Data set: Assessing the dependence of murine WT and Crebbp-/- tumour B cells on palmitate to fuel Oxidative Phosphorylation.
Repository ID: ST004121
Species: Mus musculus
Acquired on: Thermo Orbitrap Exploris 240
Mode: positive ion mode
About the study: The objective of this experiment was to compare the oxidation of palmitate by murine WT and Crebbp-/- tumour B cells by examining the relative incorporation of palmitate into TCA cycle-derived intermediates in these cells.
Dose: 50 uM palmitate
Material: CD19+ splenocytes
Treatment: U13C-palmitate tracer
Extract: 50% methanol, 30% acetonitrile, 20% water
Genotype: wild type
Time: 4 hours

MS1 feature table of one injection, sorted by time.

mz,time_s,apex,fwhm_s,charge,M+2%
247.129,101,6.7e4,12,-,-
382.201,102,9.3e5,14,1,-
232.154,102,6.9e5,7,-,-
231.134,102,5.9e5,19,-,-
401.195,102,1.9e5,11,-,-
592.386,102,1.3e5,17,-,-
869.339,102,1.0e5,6,-,-
103.087,102,9.4e4,26,-,-
136.087,102,9.3e4,14,-,-
539.227,102,8.9e4,11,-,-
236.128,102,8.5e4,18,-,-
156.077,102,8.2e4,9,-,-
206.103,102,8.0e4,15,-,-
440.149,102,6.9e4,20,-,-
276.181,103,2.3e5,6,-,-
144.982,103,1.3e5,29,-,-
317.171,103,1.1e5,18,-,-
317.154,103,9.0e4,14,-,-
172.097,104,9.1e5,24,-,-
213.092,104,4.4e5,23,-,-
212.108,104,2.0e5,6,-,-
212.137,104,2.0e5,15,-,-
187.127,104,1.9e5,32,-,-
109.076,104,1.4e5,18,-,-
772.622,104,1.1e5,18,-,-
442.156,104,7.6e4,7,-,-
186.222,104,7.3e4,17,-,-
216.095,104,7.3e4,12,-,-
146.980,104,6.4e4,21,-,-
212.090,105,9.3e5,12,-,-
550.709,105,6.0e5,16,1,-
323.175,105,2.8e5,17,-,-
634.271,105,1.7e5,16,-,-
447.170,105,1.1e5,19,-,-
234.085,105,1.0e5,8,-,-
72.917,105,1.0e5,15,-,-
434.168,105,1.0e5,12,-,-
176.092,105,8.6e4,15,-,-
275.104,105,6.6e4,20,-,-
651.298,105,6.5e4,16,-,-
